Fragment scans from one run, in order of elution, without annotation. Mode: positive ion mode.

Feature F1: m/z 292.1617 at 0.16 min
[(252.9738, 100%), (208.9844, 52%), (251.9730, 47%), (250.9711, 36%), (206.9849, 21%), (207.9862, 17%), (269.0603, 6%), (121.0290, 5%), (255.2143, 5%), (242.8931, 4%)]

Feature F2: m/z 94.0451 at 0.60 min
[(71.0294, 100%), (80.0345, 29%), (72.0281, 15%), (56.9652, 4%), (81.0331, 4%), (84.0151, 4%), (91.0543, 3%), (67.0546, 2%), (62.0242, 2%), (77.0084, 1%)]

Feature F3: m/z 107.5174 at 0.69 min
[(86.0064, 100%), (88.0042, 24%), (97.0095, 20%), (95.0116, 14%), (79.0544, 12%), (72.9374, 5%), (87.0040, 4%), (61.0482, 4%), (56.9652, 4%), (77.0013, 4%)]

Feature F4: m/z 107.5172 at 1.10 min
[(86.0064, 100%), (97.0095, 21%), (88.0042, 21%), (95.0117, 16%), (67.9352, 7%), (84.0809, 6%), (72.9375, 5%), (79.0545, 4%), (85.0070, 4%), (77.0012, 3%)]

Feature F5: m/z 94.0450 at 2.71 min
[(71.0293, 100%), (80.0345, 28%), (72.0281, 13%), (91.0012, 13%), (67.0545, 8%), (91.9995, 7%), (81.0339, 5%), (55.0550, 3%), (64.9554, 1%), (80.9317, 1%)]

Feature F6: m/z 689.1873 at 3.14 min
[(550.1927, 100%), (551.1964, 34%), (552.1997, 27%), (532.1810, 18%), (86.0965, 14%), (516.1883, 13%), (534.2048, 9%), (514.1797, 8%), (568.2090, 7%), (120.0823, 4%)]

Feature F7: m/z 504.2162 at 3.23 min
[(379.1320, 100%), (380.1351, 23%), (254.1171, 15%), (108.0807, 6%), (272.1271, 6%), (381.1309, 6%), (379.0863, 4%), (212.1070, 4%), (226.1224, 4%), (255.1204, 3%)]

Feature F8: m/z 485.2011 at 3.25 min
[(378.1530, 100%), (243.0871, 65%), (379.1568, 26%), (244.0929, 17%), (359.1604, 8%), (378.1079, 4%), (360.1652, 4%), (378.0864, 3%), (380.1623, 3%), (86.0972, 3%)]

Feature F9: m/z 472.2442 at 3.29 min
[(180.1018, 100%), (303.1692, 27%), (347.1597, 26%), (181.1053, 12%), (304.1725, 6%), (348.1632, 6%), (124.0757, 6%), (168.0653, 5%), (472.2440, 4%), (103.0390, 2%)]

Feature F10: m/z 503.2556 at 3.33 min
[(272.1274, 100%), (366.1699, 24%), (138.0915, 24%), (379.1315, 23%), (107.0491, 21%), (273.1309, 20%), (168.1019, 18%), (260.1275, 14%), (274.1429, 13%), (399.2274, 12%)]

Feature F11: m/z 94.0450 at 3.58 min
[(71.0293, 100%), (80.0345, 36%), (91.0011, 17%), (72.0281, 15%), (91.9995, 11%), (67.0545, 6%), (81.0340, 5%), (80.9319, 3%), (64.9553, 1%), (82.9288, 1%)]

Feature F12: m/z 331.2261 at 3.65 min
[(313.2145, 100%), (161.1323, 92%), (147.1168, 69%), (269.1892, 67%), (81.0700, 61%), (285.1888, 52%), (109.1012, 49%), (95.0854, 48%), (135.1169, 46%), (287.1995, 46%)]

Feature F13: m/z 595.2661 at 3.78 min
[(126.0220, 100%), (480.2778, 48%), (462.2672, 38%), (337.2518, 33%), (481.2809, 15%), (355.2626, 12%), (319.2412, 11%), (208.0639, 10%), (227.1432, 9%), (209.1331, 9%)]

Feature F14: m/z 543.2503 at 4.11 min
[(443.1881, 100%), (461.1966, 59%), (425.1776, 45%), (444.1914, 32%), (462.2018, 17%), (479.2072, 13%), (426.1795, 12%), (497.2202, 12%), (502.2222, 11%), (405.1568, 9%)]

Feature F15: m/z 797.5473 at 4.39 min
[(355.2628, 100%), (373.2734, 75%), (356.2662, 14%), (374.2766, 8%), (337.2520, 7%), (213.1636, 7%), (159.1167, 6%), (247.1692, 6%), (319.2413, 5%), (245.1529, 5%)]

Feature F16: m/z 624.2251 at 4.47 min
[(485.2344, 100%), (486.2388, 33%), (467.2241, 24%), (487.2408, 19%), (465.2092, 17%), (469.2397, 12%), (583.2012, 9%), (468.2360, 8%), (466.2221, 8%), (463.2020, 7%)]

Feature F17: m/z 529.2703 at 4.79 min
[(140.0683, 100%), (429.2085, 51%), (447.2097, 47%), (411.1982, 40%), (430.2126, 16%), (412.2014, 14%), (465.2134, 10%), (448.2155, 10%), (488.2364, 10%), (391.1781, 9%)]

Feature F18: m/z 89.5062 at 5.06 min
[(87.0040, 100%), (72.9373, 44%), (56.9652, 20%), (88.0041, 10%), (55.9348, 5%), (77.9988, 4%), (86.0064, 3%), (57.9352, 2%), (79.0180, 2%), (71.9294, 2%)]

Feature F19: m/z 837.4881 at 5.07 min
[(445.2036, 100%), (446.2065, 40%), (411.1982, 22%), (429.2079, 20%), (425.1776, 16%), (447.2079, 13%), (463.2131, 9%), (427.2025, 8%), (426.1800, 8%), (465.2237, 6%)]

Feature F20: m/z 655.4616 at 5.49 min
[(337.1819, 100%), (355.1928, 70%), (338.1849, 25%), (335.1660, 23%), (356.1959, 16%), (373.2036, 6%), (336.1665, 5%), (353.1758, 4%), (189.0056, 4%), (339.1855, 3%)]

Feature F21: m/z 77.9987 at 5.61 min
[(52.0187, 100%), (72.9373, 52%), (63.9981, 33%), (61.0113, 9%), (55.0185, 6%), (71.1140, 4%), (72.8130, 4%), (57.0133, 4%), (66.0842, 3%)]

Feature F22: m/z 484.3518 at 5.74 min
[(484.3513, 100%), (321.2758, 58%), (322.2796, 12%), (85.0761, 6%), (89.0605, 3%), (71.0863, 3%), (57.0707, 2%), (321.2408, 2%), (444.1940, 2%), (323.2850, 1%)]

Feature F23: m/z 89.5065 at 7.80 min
[(87.0039, 100%), (72.9372, 53%), (88.0040, 34%), (77.9987, 8%), (55.9347, 4%), (57.9351, 4%), (86.0063, 4%), (84.9456, 2%), (70.9419, 2%), (74.9977, 2%)]

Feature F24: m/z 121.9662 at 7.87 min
[(79.0179, 100%), (88.0230, 36%), (56.9652, 27%), (70.0127, 17%), (121.9660, 3%), (62.9293, 2%), (61.0075, 1%), (72.9373, 1%)]

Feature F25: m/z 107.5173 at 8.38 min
[(86.0064, 100%), (95.0116, 18%), (97.0092, 14%), (88.0042, 13%), (67.9351, 9%), (72.9373, 8%), (77.0012, 5%), (90.9476, 4%), (87.0048, 4%), (85.0067, 3%)]

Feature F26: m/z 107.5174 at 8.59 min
[(86.0064, 100%), (88.0042, 18%), (97.0093, 16%), (95.0116, 16%), (67.9351, 9%), (72.9374, 7%), (77.0013, 4%), (87.0040, 4%), (85.0068, 4%), (79.0544, 3%)]

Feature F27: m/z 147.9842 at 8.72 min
[(105.9630, 100%), (121.9662, 29%), (122.0194, 20%), (125.9611, 16%), (123.9645, 16%), (126.9720, 10%), (107.9503, 9%), (130.9667, 8%), (67.9352, 7%), (144.9826, 7%)]

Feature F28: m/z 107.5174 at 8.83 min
[(86.0064, 100%), (95.0116, 16%), (88.0042, 15%), (97.0093, 13%), (67.9352, 10%), (72.9373, 6%), (85.0069, 5%), (77.0019, 4%), (90.9486, 3%), (87.0048, 2%)]

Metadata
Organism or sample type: Mus musculus
Instrument: Q-Exactive
Preparation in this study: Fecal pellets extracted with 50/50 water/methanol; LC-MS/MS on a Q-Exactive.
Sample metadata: extract: 50/50 water/methanol; genotype: LDLR knockout; material: feces; setting: On counter; cage: 3; treatment: room air control; medium: high-fat diet; time: collection 8; latitude and longitude as deposited: 32.84 N, 117.26 W; dose: 8 weeks
Project: Mouse Fecal Metabolites
